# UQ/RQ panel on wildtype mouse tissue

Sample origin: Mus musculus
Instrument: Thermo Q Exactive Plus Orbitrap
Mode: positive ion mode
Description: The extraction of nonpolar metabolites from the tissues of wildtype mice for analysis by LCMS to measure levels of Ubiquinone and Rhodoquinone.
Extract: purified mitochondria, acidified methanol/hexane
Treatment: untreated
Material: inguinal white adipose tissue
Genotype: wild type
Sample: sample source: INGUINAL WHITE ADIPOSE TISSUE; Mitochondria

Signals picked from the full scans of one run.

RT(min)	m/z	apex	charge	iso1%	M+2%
9.72	620.760	2.3e4	-	-	-
9.72	776.556	2.3e4	-	-	-
9.72	650.671	2.0e4	-	-	-
9.72	921.722	1.9e4	-	-	-
9.72	615.709	1.9e4	-	-	-
9.72	652.688	1.7e4	-	-	-
9.72	929.570	1.6e4	-	-	-
9.72	827.623	1.6e4	-	-	-
9.72	911.704	1.5e4	-	-	-
9.72	927.742	1.5e4	-	-	-
9.72	842.660	1.4e4	-	-	-
9.72	632.777	6.5e4	1	51	-
9.72	622.745	5.4e4	-	-	-
9.72	623.742	4.4e4	-	-	-
9.72	647.673	3.2e4	-	-	-
9.72	689.737	3.1e4	-	-	-
9.72	678.696	2.9e4	-	-	-
9.72	649.665	2.6e4	-	-	-
9.72	697.665	2.5e4	-	-	-
9.72	808.581	2.4e4	-	-	-
9.72	812.618	2.2e4	-	-	-
9.72	699.755	1.9e4	-	-	-
9.72	923.735	1.6e4	1	68	-
9.72	880.606	1.4e4	-	-	-
9.72	940.563	1.3e4	-	-	-
9.72	699.652	1.3e4	-	-	-
9.73	621.750	4.7e4	-	-	-
9.73	690.728	3.6e4	-	-	-
9.73	676.687	2.8e4	-	-	-
9.73	691.725	2.6e4	-	-	-
9.73	630.787	2.3e4	-	-	-
9.73	819.593	2.1e4	-	-	-
9.73	635.765	1.9e4	-	-	-
9.73	829.630	1.9e4	-	-	-
9.73	726.687	1.9e4	-	-	-
9.73	683.683	1.7e4	-	-	-
9.73	755.697	1.5e4	1	78	-
9.73	667.654	1.4e4	-	-	-
9.73	654.682	1.3e4	-	-	-
9.73	662.721	2.6e4	-	-	-
